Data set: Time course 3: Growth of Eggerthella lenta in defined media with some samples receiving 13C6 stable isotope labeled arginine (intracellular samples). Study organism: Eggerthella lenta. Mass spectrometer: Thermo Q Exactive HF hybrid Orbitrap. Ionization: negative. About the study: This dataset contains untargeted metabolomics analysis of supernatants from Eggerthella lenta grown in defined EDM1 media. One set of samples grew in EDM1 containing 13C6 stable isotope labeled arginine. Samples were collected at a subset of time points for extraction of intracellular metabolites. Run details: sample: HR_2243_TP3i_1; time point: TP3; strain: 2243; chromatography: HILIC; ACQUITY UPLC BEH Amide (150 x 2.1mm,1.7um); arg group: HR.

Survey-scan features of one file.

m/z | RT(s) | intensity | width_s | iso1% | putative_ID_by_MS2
173.9262 | 407 | 7.3e5 | 5 | - |
101.9338 | 407 | 6.6e5 | 3 | - |
145.9237 | 407 | 5.8e5 | 4 | 9 |
113.9263 | 407 | 4.5e5 | 4 | - |
231.9318 | 407 | 4.3e5 | 2 | - |
98.9393 | 407 | 3.0e5 | 3 | - |
117.9191 | 407 | 2.6e5 | 4 | - |
142.9290 | 407 | 2.3e5 | 4 | - |
91.0038 | 408 | 2.5e6 | 3 | - |
164.0718 | 410 | 1.2e6 | 4 | 12 | C9H11NO2 [M-H]-
91.0038 | 411 | 2.7e6 | 3 | - |
116.0354 | 411 | 7.9e5 | 8 | - |
380.8441 | 411 | 5.0e5 | 10 | 7 |
464.8055 | 411 | 2.4e5 | 10 | - |
128.9596 | 411 | 2.4e7 | 4 | 2 |
296.8825 | 411 | 9.0e5 | 9 | 5 |
212.9211 | 411 | 5.5e5 | 4 | 3 |
91.0037 | 414 | 2.2e6 | 3 | - |
116.9209 | 415 | 2.7e5 | 3 | - |
116.0354 | 416 | 7.3e5 | 14 | - |
130.0874 | 417 | 1.9e6 | 5 | 8 |
406.1049 | 417 | 3.2e5 | 3 | 20 |
230.0127 | 417 | 2.4e5 | 4 | - |
112.9857 | 418 | 5.0e5 | 5 | - |
115.9208 | 422 | 6.0e6 | 7 | - |
116.9286 | 422 | 1.2e6 | 6 | - |
116.9209 | 422 | 6.9e5 | 7 | - |
61.9883 | 422 | 2.9e5 | 4 | - |
99.9259 | 423 | 3.1e5 | 3 | - |
98.9393 | 425 | 2.3e5 | 5 | - |
112.9857 | 427 | 7.6e5 | 10 | - |
99.9259 | 427 | 5.3e5 | 5 | - |
231.9319 | 428 | 1.9e6 | 6 | - |
61.9883 | 428 | 9.3e5 | 8 | - |
187.9419 | 428 | 3.5e5 | 6 | - |
115.9208 | 430 | 1.2e7 | 13 | - |
145.9237 | 430 | 9.4e5 | 31 | 11 |
113.9263 | 430 | 6.7e5 | 40 | - |
117.9191 | 430 | 3.4e5 | 41 | - |
144.9235 | 430 | 7.9e6 | 12 | 1 |
142.9290 | 430 | 4.0e5 | 31 | - |
116.9210 | 431 | 1.3e6 | 9 | - |
116.0354 | 431 | 7.8e5 | 6 | - |
134.8948 | 432 | 1.5e6 | 12 | - |
136.8917 | 432 | 4.9e5 | 31 | - |
98.9393 | 432 | 4.6e5 | 9 | - |
213.8800 | 432 | 3.0e5 | 28 | - |
91.0038 | 434 | 2.3e6 | 4 | - |
116.9210 | 434 | 1.3e6 | 9 | 8 |
112.9857 | 434 | 7.0e5 | 8 | - |
146.9386 | 434 | 2.3e5 | 34 | - |
116.0354 | 435 | 7.2e5 | 7 | - |
190.9286 | 435 | 4.1e5 | 35 | - |
235.9263 | 435 | 2.9e5 | 37 | - |
98.9395 | 435 | 3.2e5 | 4 | - |
144.9235 | 437 | 7.0e6 | 3 | - |
91.0038 | 437 | 2.2e6 | 3 | - |
112.9857 | 437 | 6.8e5 | 3 | - |
61.9883 | 437 | 7.1e5 | 8 | - |
134.8948 | 438 | 1.3e6 | 19 | - |
200.8590 | 438 | 2.4e5 | 10 | - |
115.9208 | 439 | 1.2e7 | 7 | - |
61.9883 | 440 | 6.8e5 | 4 | - |
116.9286 | 442 | 3.8e6 | 20 | - |
101.9338 | 442 | 1.1e6 | 23 | - |
100.9337 | 442 | 9.5e6 | 22 | - |
61.9883 | 442 | 8.9e5 | 6 | - |
98.9393 | 442 | 5.5e5 | 6 | - |
102.9321 | 442 | 2.9e5 | 22 | - |
132.9235 | 442 | 2.5e5 | 33 | - |
101.9339 | 443 | 7.0e5 | 4 | - |
115.9208 | 444 | 1.1e7 | 21 | - |
144.9235 | 444 | 6.9e6 | 12 | - |
116.9285 | 444 | 3.5e6 | 3 | - |
116.9210 | 444 | 1.2e6 | 10 | - |
112.9857 | 444 | 8.6e5 | 8 | - |
100.9337 | 448 | 5.4e6 | 3 | - |
100.9337 | 451 | 6.6e6 | 6 | - |
91.0038 | 451 | 2.0e6 | 6 | - |
61.9883 | 451 | 9.2e5 | 9 | - |
194.9060 | 451 | 8.0e5 | 31 | - |
117.9287 | 451 | 4.5e5 | 32 | 8 |
99.9259 | 451 | 4.0e5 | 9 | - |
98.9393 | 451 | 3.5e5 | 7 | - |
116.9285 | 453 | 3.5e6 | 3 | - |
116.0355 | 453 | 5.9e5 | 3 | - |
146.9660 | 455 | 2.4e5 | 15 | - |
112.9857 | 455 | 1.7e6 | 9 | - |
91.0037 | 456 | 1.8e6 | 6 | - |
117.0194 | 459 | 1.8e6 | 55 | - |
248.9607 | 459 | 7.2e5 | 10 | - |
180.9732 | 460 | 3.8e5 | 10 | 4 | C3HF3NaO4-
520.9108 | 460 | 3.2e5 | 7 | 11 |
112.9857 | 461 | 9.6e6 | 7 | 2 |
452.9235 | 461 | 4.3e5 | 8 | - |
588.8985 | 461 | 2.6e5 | 7 | 9 |
316.9482 | 462 | 7.5e5 | 9 | 5 |
384.9358 | 463 | 5.5e5 | 8 | 7 |
128.0354 | 463 | 1.3e6 | 91 | - | C5H6NO3-
116.0354 | 463 | 7.9e5 | 39 | - |
116.0717 | 463 | 5.3e5 | 6 | 6 |
99.9259 | 463 | 3.8e5 | 7 | - |
91.0038 | 464 | 2.5e6 | 4 | - |
173.9263 | 464 | 1.1e6 | 24 | 2 |
61.9883 | 465 | 3.1e5 | 4 | - |
129.9758 | 465 | 2.2e5 | 3 | - |
146.9659 | 465 | 2.6e5 | 2 | - |
116.9210 | 467 | 6.4e5 | 4 | - |
89.0245 | 467 | 2.3e5 | 9 | 4 |
116.9285 | 468 | 1.7e6 | 4 | - |
61.9883 | 468 | 7.4e5 | 3 | - |
91.0038 | 471 | 2.6e6 | 5 | - |
61.9883 | 471 | 8.2e5 | 3 | - |
101.9338 | 473 | 2.9e5 | 7 | - |
99.9259 | 476 | 3.3e5 | 6 | - |
194.9060 | 476 | 3.9e5 | 26 | - |
100.9337 | 478 | 2.7e6 | 28 | - |
91.0038 | 478 | 2.7e6 | 4 | - |
61.9883 | 478 | 8.2e5 | 8 | - |
101.9338 | 478 | 3.2e5 | 5 | - |
134.8947 | 478 | 4.5e5 | 19 | - |
190.9286 | 478 | 4.2e5 | 27 | 4 |
99.9259 | 478 | 3.4e5 | 9 | 5 |
101.9338 | 482 | 2.6e5 | 4 | - |
61.9883 | 483 | 9.2e5 | 6 | - |
116.9210 | 483 | 5.7e5 | 8 | - |
91.0037 | 485 | 2.7e6 | 4 | - |
146.9387 | 487 | 2.2e5 | 53 | - |
116.9210 | 488 | 4.7e5 | 6 | - |
91.0038 | 491 | 2.9e6 | 4 | - |
101.9338 | 491 | 2.4e5 | 6 | - |
118.0510 | 492 | 2.9e7 | 3 | 5 | C4H9NO3 [M-H]-
116.9286 | 492 | 2.2e6 | 22 | - |
258.9791 | 492 | 1.6e6 | 4 | - |
61.9883 | 492 | 1.6e6 | 8 | - |
259.0913 | 492 | 1.4e6 | 4 | 9 |
186.0385 | 492 | 8.7e5 | 7 | 6 |
74.0248 | 492 | 7.0e5 | 3 | - |
290.0209 | 492 | 5.0e5 | 3 | - |
302.0213 | 492 | 3.8e5 | 3 | 12 |
337.0343 | 492 | 3.5e5 | 5 | 15 |
217.9761 | 492 | 3.4e5 | 5 | - |
233.9301 | 492 | 2.8e5 | 7 | 5 |
105.0194 | 492 | 2.6e5 | 5 | 16 |
155.9759 | 492 | 2.5e5 | 4 | - |
96.9697 | 492 | 2.3e5 | 13 | - |
231.9318 | 493 | 1.1e7 | 7 | - |
187.9419 | 493 | 2.1e6 | 7 | - |
232.9314 | 493 | 1.1e6 | 7 | 19 |
200.9736 | 493 | 5.9e5 | 5 | - |
229.9374 | 493 | 5.7e5 | 7 | 7 |
203.0287 | 493 | 9.6e5 | 6 | 5 |
99.9259 | 493 | 3.5e5 | 11 | - |
116.9210 | 497 | 3.2e5 | 23 | - |
91.0037 | 498 | 2.9e6 | 6 | - |
116.0354 | 498 | 6.6e5 | 13 | - |
61.9883 | 500 | 1.4e6 | 4 | - |
178.1100 | 500 | 3.6e5 | 3 | - |
134.8950 | 500 | 2.5e5 | 3 | - |
146.9660 | 503 | 1.6e6 | 18 | - |
112.9857 | 503 | 1.1e6 | 20 | - |
134.8947 | 503 | 2.8e5 | 4 | - |
116.0355 | 505 | 3.4e5 | 5 | - |
317.0993 | 506 | 4.0e5 | 3 | - |
318.1027 | 506 | 2.8e5 | 3 | 24 |
213.8800 | 506 | 2.5e5 | 15 | - |
61.9883 | 508 | 1.2e6 | 12 | - |
134.8948 | 510 | 2.6e5 | 7 | - |
213.0495 | 512 | 3.2e5 | 4 | - |
230.0396 | 512 | 2.3e5 | 4 | - |
145.0620 | 512 | 4.6e6 | 4 | - |
146.0653 | 512 | 2.3e6 | 4 | 6 |
112.9857 | 514 | 7.8e5 | 4 | - |
231.9318 | 515 | 6.2e6 | 16 | - |
91.0038 | 515 | 3.0e6 | 12 | - |
116.9286 | 515 | 2.1e6 | 18 | - |
187.9420 | 515 | 1.2e6 | 16 | 2 |
117.0194 | 515 | 1.1e6 | 25 | - |
116.0354 | 515 | 6.6e5 | 11 | - |
232.9315 | 515 | 6.4e5 | 16 | 19 |
186.9580 | 515 | 3.5e5 | 6 | - |
229.9374 | 515 | 3.3e5 | 16 | 7 |
74.0248 | 515 | 3.2e5 | 2 | - |
99.9259 | 515 | 2.8e5 | 15 | - |
104.0354 | 516 | 2.0e7 | 4 | 0 | C3H7NO3 [M-H]-
61.9883 | 516 | 2.0e6 | 5 | - |
231.0601 | 516 | 1.4e6 | 4 | 7 |
343.9952 | 516 | 1.2e6 | 4 | 12 |
244.9635 | 516 | 1.1e6 | 5 | - |
105.0387 | 516 | 6.9e5 | 4 | - |
172.0229 | 516 | 6.1e5 | 7 | 4 |
261.9896 | 516 | 3.2e5 | 4 | - |
175.0184 | 516 | 3.2e5 | 3 | - |
309.0031 | 516 | 2.9e5 | 4 | 6 |
273.9902 | 516 | 2.6e5 | 4 | 10 |
61.9883 | 518 | 1.7e6 | 5 | - |
189.0131 | 518 | 8.0e5 | 6 | 3 |
99.9259 | 519 | 2.4e5 | 3 | - |
115.9208 | 520 | 2.1e6 | 11 | - |
146.9660 | 520 | 1.6e6 | 5 | - |
61.9883 | 520 | 1.3e6 | 3 | - |
112.9857 | 520 | 9.0e5 | 6 | - |
117.0194 | 521 | 9.9e5 | 8 | - |
91.0038 | 522 | 2.8e6 | 5 | - |
245.9713 | 522 | 3.7e5 | 4 | - |
104.0358 | 522 | 3.4e5 | 6 | - | C3H7NO3 [M-H]-
316.0846 | 522 | 3.0e5 | 3 | - |
248.9221 | 522 | 2.2e5 | 7 | - |
146.0460 | 523 | 9.4e6 | 4 | - |
147.0493 | 523 | 4.6e6 | 4 | 6 |
315.0814 | 523 | 3.4e5 | 3 | - |
286.9743 | 523 | 2.7e5 | 4 | - |
183.9708 | 523 | 2.7e5 | 4 | - |
116.0354 | 524 | 7.0e5 | 10 | - |
102.0561 | 524 | 3.1e5 | 3 | - |
117.0194 | 525 | 1.1e6 | 30 | - |
174.0885 | 526 | 3.7e6 | 4 | - |
131.0826 | 526 | 2.4e6 | 3 | 4 |
175.0918 | 526 | 2.4e6 | 4 | 5 |
359.2181 | 526 | 7.6e5 | 5 | - |
280.0340 | 526 | 3.2e5 | 9 | - |
137.0964 | 526 | 2.8e5 | 3 | - |
217.0302 | 526 | 2.4e5 | 6 | - |
180.1086 | 526 | 7.8e7 | 4 | 0 |
136.0994 | 526 | 4.0e7 | 4 | 0 |
179.1053 | 526 | 1.8e7 | 4 | - |
361.2248 | 526 | 1.1e7 | 5 | - |
360.2215 | 526 | 4.9e6 | 5 | - |
135.0961 | 526 | 1.7e6 | 4 | - |
355.2046 | 526 | 1.2e6 | 5 | - |
181.1056 | 526 | 7.7e5 | 4 | - |
178.1020 | 526 | 7.0e5 | 4 | - |
356.2081 | 526 | 5.5e5 | 5 | 9 |
163.0821 | 526 | 4.4e5 | 4 | - |
354.2011 | 526 | 2.5e5 | 4 | - |
128.0354 | 529 | 8.3e5 | 3 | - |
243.1043 | 529 | 7.4e5 | 11 | - |
383.2067 | 529 | 4.6e5 | 9 | - |
367.0422 | 529 | 2.5e5 | 10 | 12 |
99.9259 | 531 | 2.2e5 | 5 | - |
96.9697 | 532 | 2.2e5 | 3 | - |
91.0038 | 533 | 3.2e6 | 6 | - |
387.1149 | 533 | 3.5e5 | 4 | 17 |
112.9857 | 534 | 8.4e5 | 10 | - |
116.0354 | 534 | 6.6e5 | 22 | - |
404.1049 | 534 | 4.0e5 | 4 | 14 |
248.0962 | 534 | 2.8e5 | 11 | - |
118.0510 | 534 | 2.5e5 | 7 | - |
99.9259 | 534 | 2.3e5 | 19 | - |
115.9208 | 534 | 2.2e6 | 23 | - |
61.9883 | 535 | 1.2e6 | 8 | - |
116.9210 | 537 | 2.4e5 | 12 | 8 |
146.9660 | 539 | 1.2e6 | 13 | - |
61.9883 | 541 | 1.2e6 | 7 | - |
323.0289 | 543 | 3.9e5 | 5 | - |
324.0323 | 543 | 3.2e5 | 5 | - |
61.9883 | 544 | 1.1e6 | 6 | - |
116.9211 | 546 | 2.3e5 | 5 | - |
91.0038 | 547 | 2.7e6 | 6 | - |
112.9857 | 547 | 9.4e5 | 13 | - |
96.9697 | 547 | 3.2e5 | 4 | - |
118.0510 | 547 | 2.3e5 | 8 | - |
350.0490 | 547 | 1.1e6 | 4 | - |
351.0524 | 548 | 5.5e5 | 4 | 11 |
61.9883 | 549 | 8.6e5 | 4 | - |
61.9883 | 551 | 1.2e6 | 3 | - |
96.9696 | 551 | 1.0e6 | 3 | - |
159.9653 | 552 | 3.4e5 | 3 | - |
118.0510 | 553 | 2.3e5 | 10 | - |
91.0037 | 554 | 3.0e6 | 6 | - |
117.0195 | 554 | 8.6e5 | 2 | - |
96.9612 | 554 | 3.3e5 | 2 | - |
176.9360 | 555 | 5.7e6 | 10 | - |
78.9591 | 555 | 4.1e6 | 3 | - |
96.9696 | 556 | 3.6e7 | 8 | 0 |
194.9466 | 556 | 2.0e7 | 10 | 0 |
292.9237 | 556 | 9.6e6 | 11 | 1 |
390.9008 | 556 | 2.1e6 | 10 | - |
488.8778 | 556 | 5.3e5 | 10 | - |
142.9751 | 556 | 5.1e5 | 8 | - |
91.0038 | 557 | 3.1e6 | 2 | - |
96.9724 | 558 | 2.6e5 | 9 | - |
78.9591 | 560 | 4.3e6 | 6 | - |
96.9872 | 560 | 6.1e5 | 10 | - |
194.9007 | 560 | 2.3e5 | 12 | - |
196.8950 | 560 | 4.0e6 | 14 | - |
412.8827 | 560 | 4.8e5 | 14 | - |
197.8950 | 560 | 4.5e5 | 14 | 12 |
178.8843 | 560 | 3.7e5 | 13 | - |
294.8718 | 560 | 2.3e5 | 13 | - |
78.9591 | 562 | 1.8e6 | 3 | - |
112.9857 | 562 | 4.6e5 | 4 | - |
96.9605 | 562 | 3.7e5 | 11 | - |
91.0037 | 564 | 3.1e6 | 18 | - |
116.0354 | 564 | 7.1e5 | 10 | - |
61.9883 | 564 | 5.4e5 | 5 | - |
314.9057 | 564 | 3.1e5 | 14 | - |
78.9591 | 564 | 1.4e6 | 5 | - |
136.0994 | 566 | 1.9e6 | 5 | - |
277.1016 | 566 | 8.2e5 | 6 | - |
100.9337 | 566 | 4.1e5 | 5 | - |
555.2109 | 566 | 2.3e5 | 6 | - |
179.1246 | 567 | 2.7e7 | 4 | 0 |
154.0623 | 567 | 3.3e6 | 4 | 6 | histidine, C6H9N3O2 [M-H]-
173.1045 | 567 | 1.6e6 | 4 | 7 | C6H13N4O2-
178.1213 | 567 | 1.4e6 | 4 | - |
359.2567 | 567 | 5.0e5 | 4 | - |
180.1216 | 567 | 4.0e5 | 4 | - |
457.2339 | 567 | 2.9e5 | 5 | - |
637.3662 | 567 | 2.5e5 | 4 | - |
225.1301 | 567 | 2.4e5 | 4 | - |
405.2622 | 567 | 2.3e5 | 4 | - |
231.9318 | 570 | 2.1e6 | 6 | - |
196.8950 | 570 | 5.5e5 | 5 | - |
159.9653 | 570 | 2.3e5 | 4 | - |
232.9314 | 570 | 2.2e5 | 6 | - |
89.0245 | 572 | 2.2e5 | 12 | - |
61.9883 | 572 | 1.2e6 | 7 | - |
292.9237 | 572 | 4.2e5 | 18 | - |
154.0623 | 575 | 1.6e6 | 4 | 7 | histidine, C6H9N3O2 [M-H]-
61.9883 | 575 | 8.8e5 | 2 | - |
180.1086 | 575 | 2.4e5 | 4 | - |
96.9697 | 575 | 7.1e6 | 11 | - |
136.0994 | 575 | 6.9e6 | 4 | - |
194.9466 | 575 | 1.7e6 | 17 | - |
112.9857 | 575 | 7.6e5 | 55 | - |
176.9360 | 575 | 5.5e5 | 16 | - |
131.0826 | 575 | 4.3e5 | 4 | - |
216.9286 | 575 | 3.8e5 | 13 | - |
323.0331 | 575 | 3.7e5 | 5 | 12 |
135.0961 | 575 | 2.7e5 | 4 | - |
164.9571 | 575 | 2.6e5 | 13 | - |
89.0245 | 575 | 2.6e5 | 6 | - |
118.0510 | 576 | 2.7e5 | 7 | - |
314.9057 | 577 | 2.7e5 | 22 | - |
61.9883 | 578 | 1.4e6 | 10 | - |
116.9286 | 579 | 1.5e6 | 31 | - |
159.9653 | 582 | 2.3e5 | 16 | - |
196.8950 | 587 | 9.5e5 | 16 | - |
61.9884 | 589 | 1.0e6 | 4 | - |
96.9697 | 590 | 2.9e6 | 11 | - |
91.0038 | 591 | 2.6e6 | 6 | - |
61.9883 | 591 | 1.2e6 | 3 | - |
115.9208 | 593 | 1.3e6 | 51 | - |
239.0168 | 594 | 5.0e6 | 4 | 6 | Cystine, C6H12N2O4S2 [M-H]-
336.9940 | 594 | 6.9e5 | 3 | 6 |
96.9599 | 595 | 9.6e5 | 3 | 4 |
91.0038 | 595 | 2.9e6 | 9 | - |
336.9842 | 595 | 3.2e5 | 3 | - |
96.9602 | 597 | 1.6e7 | 6 | 0 |
194.9276 | 597 | 1.1e7 | 3 | 0 |
259.8396 | 597 | 1.7e6 | 4 | - |
100.9337 | 597 | 8.5e5 | 20 | - |
144.9235 | 597 | 7.5e5 | 43 | - |
196.8855 | 597 | 6.1e5 | 5 | - |
116.0355 | 597 | 6.0e5 | 5 | - |
216.9096 | 597 | 5.1e5 | 5 | - |
231.9318 | 598 | 3.1e6 | 26 | - |
61.9883 | 598 | 1.2e6 | 10 | - |
232.9317 | 598 | 2.9e5 | 26 | 21 |
187.9420 | 598 | 5.5e5 | 25 | 3 |
194.9367 | 599 | 5.8e5 | 9 | - |
61.9884 | 601 | 1.2e6 | 4 | - |
61.9883 | 603 | 1.2e6 | 4 | - |
194.9466 | 604 | 2.4e5 | 22 | - |
61.9883 | 610 | 1.2e6 | 9 | - |
91.0038 | 611 | 2.6e6 | 12 | - |
96.9697 | 616 | 1.5e6 | 33 | - |
61.9883 | 616 | 1.1e6 | 14 | - |
89.0245 | 616 | 2.5e5 | 5 | - |
91.0038 | 620 | 2.5e6 | 5 | - |
89.0245 | 620 | 2.3e5 | 8 | - |
112.9857 | 622 | 6.6e5 | 6 | - |
91.0038 | 626 | 2.4e6 | 4 | - |
112.9857 | 627 | 6.1e5 | 8 | - |
61.9883 | 633 | 8.1e5 | 7 | - |
174.9562 | 634 | 1.4e6 | 43 | 3 |
146.9387 | 634 | 2.2e5 | 30 | - |
173.9263 | 638 | 2.3e5 | 53 | - |
91.0038 | 639 | 2.4e6 | 17 | - |
61.9883 | 643 | 8.4e5 | 11 | - |
61.9883 | 647 | 8.4e5 | 3 | - |
115.9208 | 648 | 4.5e5 | 10 | - |
61.9883 | 654 | 7.4e5 | 3 | - |
91.0038 | 656 | 2.3e6 | 4 | - |
61.9883 | 660 | 7.5e5 | 4 | - |
61.9883 | 662 | 8.0e5 | 4 | - |
115.9208 | 662 | 2.9e5 | 8 | - |
91.0038 | 665 | 2.5e6 | 9 | - |
61.9883 | 669 | 9.4e5 | 10 | - |
115.9208 | 671 | 2.3e5 | 22 | - |
61.9883 | 676 | 1.1e6 | 7 | - |
91.0038 | 677 | 2.4e6 | 4 | - |
132.8679 | 680 | 3.0e5 | 17 | - |
91.0038 | 684 | 2.3e6 | 6 | - |
91.0038 | 687 | 2.3e6 | 3 | - |
61.9883 | 692 | 9.4e5 | 8 | - |
61.9883 | 695 | 9.1e5 | 7 | - |
91.0038 | 696 | 2.4e6 | 5 | - |
132.8680 | 700 | 3.9e5 | 19 | - |
61.9883 | 700 | 9.9e5 | 9 | - |
91.0038 | 704 | 2.5e6 | 6 | - |
112.9857 | 704 | 6.9e5 | 76 | - |
178.9779 | 704 | 4.6e5 | 29 | 4 |
132.8679 | 704 | 4.2e5 | 14 | - |
61.9883 | 708 | 1.0e6 | 6 | - |
61.9883 | 716 | 1.1e6 | 3 | - |
